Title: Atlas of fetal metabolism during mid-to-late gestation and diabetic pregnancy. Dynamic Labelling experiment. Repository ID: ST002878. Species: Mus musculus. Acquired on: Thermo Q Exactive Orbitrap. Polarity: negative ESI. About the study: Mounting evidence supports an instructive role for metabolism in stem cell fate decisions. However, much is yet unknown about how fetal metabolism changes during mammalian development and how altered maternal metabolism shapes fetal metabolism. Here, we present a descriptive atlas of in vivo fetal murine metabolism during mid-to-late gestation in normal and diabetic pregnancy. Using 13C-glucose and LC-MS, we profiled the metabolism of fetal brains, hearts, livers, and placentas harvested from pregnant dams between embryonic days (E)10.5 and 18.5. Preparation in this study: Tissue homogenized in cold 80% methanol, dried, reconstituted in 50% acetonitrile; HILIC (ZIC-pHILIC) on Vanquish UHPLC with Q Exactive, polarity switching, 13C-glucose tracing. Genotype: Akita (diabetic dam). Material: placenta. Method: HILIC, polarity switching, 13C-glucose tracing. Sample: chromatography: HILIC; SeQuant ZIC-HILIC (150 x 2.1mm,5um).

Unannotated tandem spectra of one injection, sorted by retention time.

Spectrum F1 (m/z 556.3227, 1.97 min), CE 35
78.957|37, 96.968|7, 110.984|3, 111.955|7, 124.999|26, 152.994|67, 163.015|5, 179.010|4,
180.018|12, 238.084|3, 255.232|100, 409.234|8, 435.250|3, 464.275|3

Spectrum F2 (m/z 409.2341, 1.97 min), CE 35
78.957|31, 96.968|3, 152.994|100, 171.005|3, 255.232|4

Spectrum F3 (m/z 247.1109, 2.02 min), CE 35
52.048|3, 52.050|3, 104.005|3, 116.070|81, 135.137|4, 139.839|3, 141.101|21, 148.042|16,
155.117|28, 199.107|61, 203.122|8, 247.111|100

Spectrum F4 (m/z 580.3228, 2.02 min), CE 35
78.957|37, 96.968|7, 111.955|5, 122.984|5, 124.999|17, 152.994|82, 163.015|3, 179.010|4,
180.017|3, 221.153|4, 279.232|100, 293.248|4, 433.234|7, 459.252|4

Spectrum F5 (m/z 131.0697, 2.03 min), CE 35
69.033|2, 85.064|100, 113.059|2, 131.070|99

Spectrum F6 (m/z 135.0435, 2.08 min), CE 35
57.985|3, 91.054|10, 94.979|4, 107.049|4, 108.020|6, 135.043|100

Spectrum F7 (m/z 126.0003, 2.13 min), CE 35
51.276|72, 53.231|74, 57.376|69, 72.529|82, 77.170|77, 79.956|89, 82.165|76, 84.729|73,
93.159|99, 110.060|100

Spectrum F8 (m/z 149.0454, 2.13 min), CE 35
78.957|100, 121.027|39

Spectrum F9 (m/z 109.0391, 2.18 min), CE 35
56.670|72, 72.995|86, 76.451|95, 81.258|77, 84.284|74, 88.155|97, 88.283|76, 89.449|100

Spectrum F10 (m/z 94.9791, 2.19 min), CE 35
76.968|100, 94.979|59

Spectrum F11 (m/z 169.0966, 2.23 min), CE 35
53.990|1, 55.899|2, 63.986|1, 67.014|1, 68.013|2, 71.012|6, 82.028|2, 112.983|2,
125.096|3, 131.043|1, 140.070|2, 169.097|100

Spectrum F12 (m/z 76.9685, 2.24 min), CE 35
59.966|1, 76.968|100

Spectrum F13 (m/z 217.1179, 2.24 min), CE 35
72.100|5, 74.023|31, 93.031|5, 116.070|11, 129.102|25, 130.086|14, 137.060|11, 143.117|29,
155.118|32, 169.096|13, 173.092|40, 183.191|6, 187.107|100, 217.118|14

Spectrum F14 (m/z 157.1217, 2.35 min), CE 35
50.022|2, 74.023|3, 78.026|3, 96.918|2, 108.004|3, 113.059|9, 157.122|100

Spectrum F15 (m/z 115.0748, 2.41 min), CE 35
59.012|4, 71.012|24, 71.049|20, 75.097|4, 115.075|100

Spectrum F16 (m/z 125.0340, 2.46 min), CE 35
52.900|5, 108.847|6, 125.034|100

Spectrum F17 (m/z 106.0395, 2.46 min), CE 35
50.108|3, 64.018|7, 65.013|13, 106.039|100

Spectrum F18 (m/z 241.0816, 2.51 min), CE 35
99.088|74, 108.133|67, 197.153|100

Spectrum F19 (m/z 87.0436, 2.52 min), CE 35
53.749|6, 60.777|5, 61.703|5, 65.661|5, 74.848|5, 77.407|5, 87.044|100

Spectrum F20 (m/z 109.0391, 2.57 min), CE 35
55.974|83, 61.987|85, 63.814|77, 68.232|79, 83.483|88, 86.678|98, 87.229|92, 96.148|87,
97.176|82, 104.622|100, 104.908|84

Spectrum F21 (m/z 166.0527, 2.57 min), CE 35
79.956|37, 80.964|3, 166.053|100

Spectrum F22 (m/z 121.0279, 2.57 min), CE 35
50.915|3, 79.956|22, 93.033|16, 94.992|8, 121.028|100

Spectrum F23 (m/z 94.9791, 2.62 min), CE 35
76.968|100, 94.979|63

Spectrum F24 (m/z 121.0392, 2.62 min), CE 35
76.957|5, 76.965|4, 79.956|17, 93.033|11, 94.991|6, 121.039|100

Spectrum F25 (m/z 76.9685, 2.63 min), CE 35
59.966|1, 76.968|100

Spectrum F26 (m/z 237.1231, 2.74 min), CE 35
122.134|2, 193.133|13, 237.124|100

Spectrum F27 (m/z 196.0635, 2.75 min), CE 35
70.909|11, 79.956|21, 83.930|13, 103.865|14, 196.064|100

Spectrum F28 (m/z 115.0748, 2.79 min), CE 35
54.989|3, 71.012|16, 71.049|16, 82.983|4, 115.075|100

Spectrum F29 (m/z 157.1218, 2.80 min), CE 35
113.059|8, 157.122|100

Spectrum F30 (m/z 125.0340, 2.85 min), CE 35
51.186|3, 52.229|3, 56.759|4, 64.876|4, 125.034|100

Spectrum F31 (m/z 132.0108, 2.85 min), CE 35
67.029|50, 91.029|100, 132.011|57

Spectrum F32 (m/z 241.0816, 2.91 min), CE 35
59.794|82, 69.771|91, 71.783|94, 73.518|93, 75.667|79, 93.335|100, 104.056|96

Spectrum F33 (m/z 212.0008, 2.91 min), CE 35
79.956|100, 80.964|70, 92.049|6, 118.028|2, 132.044|27, 212.001|51

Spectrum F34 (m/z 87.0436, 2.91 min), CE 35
57.168|4, 87.044|100

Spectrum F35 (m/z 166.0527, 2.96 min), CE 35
79.956|39, 80.964|4, 106.979|2, 124.006|1, 166.053|100

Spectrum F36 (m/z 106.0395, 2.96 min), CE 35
64.018|5, 65.013|7, 68.970|4, 106.039|100

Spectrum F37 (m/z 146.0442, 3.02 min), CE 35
69.013|34, 102.054|100, 118.028|40, 146.044|96

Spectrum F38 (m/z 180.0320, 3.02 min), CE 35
67.929|19, 74.960|26, 119.049|85, 135.043|92, 163.039|100

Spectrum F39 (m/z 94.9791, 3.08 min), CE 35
76.968|100, 94.979|61

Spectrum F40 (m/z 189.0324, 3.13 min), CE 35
74.023|95, 90.877|82, 161.158|100, 178.838|83

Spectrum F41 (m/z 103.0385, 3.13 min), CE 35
59.012|100, 103.039|24

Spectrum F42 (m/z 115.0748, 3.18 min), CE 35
71.012|30, 71.049|21, 83.983|5, 101.091|6, 109.116|6, 115.075|100

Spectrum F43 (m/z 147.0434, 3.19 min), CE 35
85.028|69, 147.044|100

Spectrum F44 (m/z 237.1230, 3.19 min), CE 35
161.037|2, 193.132|15, 237.123|100

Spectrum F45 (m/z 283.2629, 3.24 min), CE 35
167.118|2, 283.263|100

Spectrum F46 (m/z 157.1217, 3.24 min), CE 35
52.056|2, 113.059|8, 113.096|4, 116.842|3, 132.106|2, 157.122|100

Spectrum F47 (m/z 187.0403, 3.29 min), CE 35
71.012|3, 115.019|52, 187.040|100

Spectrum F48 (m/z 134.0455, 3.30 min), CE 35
65.013|1, 92.024|2, 107.035|11, 116.919|1, 134.046|100

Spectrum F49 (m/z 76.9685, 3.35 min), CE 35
59.966|1, 76.968|100

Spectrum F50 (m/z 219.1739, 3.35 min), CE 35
91.365|1, 120.716|1, 124.325|1, 157.075|4, 219.174|100

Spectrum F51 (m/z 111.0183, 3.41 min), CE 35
68.994|100, 73.053|11, 73.058|11, 78.981|14, 105.019|13

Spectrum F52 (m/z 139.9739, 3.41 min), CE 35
50.971|27, 51.901|36, 73.028|100

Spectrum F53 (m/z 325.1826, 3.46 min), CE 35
154.050|3, 183.010|6, 325.183|100

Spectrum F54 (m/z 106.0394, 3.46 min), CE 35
55.916|5, 64.018|9, 65.013|9, 72.945|5, 79.887|5, 106.040|100

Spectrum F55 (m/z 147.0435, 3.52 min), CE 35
62.014|82, 62.232|77, 64.910|77, 65.819|84, 90.545|97, 103.844|100, 110.808|91

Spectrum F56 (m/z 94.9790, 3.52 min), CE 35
76.969|100, 94.979|57

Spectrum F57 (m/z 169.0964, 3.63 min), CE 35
59.088|3, 68.013|7, 71.012|8, 125.096|9, 125.106|5, 169.097|100

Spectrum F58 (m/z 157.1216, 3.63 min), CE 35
53.048|2, 73.028|7, 113.020|3, 113.059|10, 130.040|2, 132.016|2, 157.122|100

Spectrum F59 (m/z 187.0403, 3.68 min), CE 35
71.012|3, 115.019|50, 187.040|100

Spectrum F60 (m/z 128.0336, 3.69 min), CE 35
68.011|1, 82.028|3, 117.054|2, 128.034|100

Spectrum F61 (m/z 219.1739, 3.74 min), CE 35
73.028|1, 117.847|1, 157.076|5, 159.952|1, 219.174|100

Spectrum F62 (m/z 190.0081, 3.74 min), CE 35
57.924|63, 77.079|74, 129.017|100, 173.976|85

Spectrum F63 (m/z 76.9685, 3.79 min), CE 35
75.961|8, 76.968|100

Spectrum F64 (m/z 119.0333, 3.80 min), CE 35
72.992|87, 73.028|7, 75.007|18, 119.033|100

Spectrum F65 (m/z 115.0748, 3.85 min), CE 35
71.012|27, 71.016|5, 71.049|15, 104.116|5, 115.075|100

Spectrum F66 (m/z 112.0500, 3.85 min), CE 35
64.891|1, 112.050|100

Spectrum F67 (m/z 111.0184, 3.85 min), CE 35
61.987|2, 64.948|1, 111.018|100

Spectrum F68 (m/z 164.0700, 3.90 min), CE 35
72.008|30, 109.929|3, 119.048|4, 147.043|100, 164.070|53

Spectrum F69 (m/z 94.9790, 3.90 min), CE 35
76.968|100, 94.979|54

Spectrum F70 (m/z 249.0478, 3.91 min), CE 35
61.987|100, 69.951|16, 93.033|29, 127.081|15, 137.023|32, 188.937|32, 222.043|18, 232.732|17

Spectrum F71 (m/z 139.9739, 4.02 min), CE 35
61.035|35, 73.028|100, 113.933|44, 126.093|47

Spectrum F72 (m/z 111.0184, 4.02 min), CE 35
54.203|9, 68.994|100, 95.882|11, 100.602|12

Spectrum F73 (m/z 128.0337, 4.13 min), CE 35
82.028|2, 84.044|1, 128.034|100

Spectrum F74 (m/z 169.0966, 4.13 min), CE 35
71.012|6, 125.096|5, 127.050|6, 140.069|3, 169.097|100

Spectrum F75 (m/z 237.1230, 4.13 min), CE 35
78.899|2, 96.013|2, 134.022|2, 157.012|53, 193.133|17, 197.004|11, 237.123|100

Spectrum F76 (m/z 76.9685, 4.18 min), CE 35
59.966|1, 76.968|100

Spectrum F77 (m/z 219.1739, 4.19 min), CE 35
74.023|4, 87.055|3, 131.045|15, 157.011|2, 219.174|100

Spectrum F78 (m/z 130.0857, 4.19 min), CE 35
84.080|1, 130.086|100

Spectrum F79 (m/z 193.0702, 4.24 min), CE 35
59.012|36, 71.012|46, 72.992|12, 73.028|29, 83.008|3, 83.012|24, 85.028|39, 89.023|4,
95.012|4, 99.007|11, 101.023|100, 113.023|15, 135.029|24, 193.070|12

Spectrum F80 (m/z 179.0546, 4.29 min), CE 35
70.075|44, 87.007|76, 140.976|56, 162.047|40, 179.055|100

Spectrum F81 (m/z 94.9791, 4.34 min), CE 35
76.968|100, 94.979|55

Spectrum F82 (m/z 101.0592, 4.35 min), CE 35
55.017|1, 56.994|10, 60.992|6, 60.994|1, 71.012|3, 101.059|100

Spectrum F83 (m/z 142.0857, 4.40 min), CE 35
50.274|1, 50.739|1, 61.608|1, 80.308|1, 91.186|2, 97.028|3, 99.924|2, 105.807|2,
142.086|100

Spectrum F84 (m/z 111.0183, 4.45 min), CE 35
60.003|7, 65.996|6, 78.958|100, 83.012|17, 83.049|8, 111.019|66

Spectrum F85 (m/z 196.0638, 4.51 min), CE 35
50.062|12, 79.956|19, 90.874|11, 196.062|100

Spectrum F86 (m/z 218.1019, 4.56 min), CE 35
71.231|93, 100.176|83, 114.304|89, 120.754|100, 195.822|97

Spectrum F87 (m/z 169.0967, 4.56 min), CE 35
68.013|2, 71.012|7, 82.028|2, 125.096|2, 140.069|2, 169.097|100

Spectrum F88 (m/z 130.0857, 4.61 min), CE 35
68.021|1, 130.086|100

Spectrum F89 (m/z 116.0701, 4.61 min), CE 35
58.939|1, 59.984|24, 71.012|2, 86.023|6, 88.039|2, 116.070|100

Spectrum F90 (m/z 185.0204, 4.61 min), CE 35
78.957|33, 110.984|100, 114.957|3, 152.994|6, 185.020|23

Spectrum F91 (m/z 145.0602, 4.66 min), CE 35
56.994|85, 58.028|4, 60.992|13, 73.039|5, 74.023|28, 80.010|10, 83.049|5, 84.044|17,
88.039|39, 100.984|19, 101.070|100, 118.040|6, 127.050|4, 145.060|90
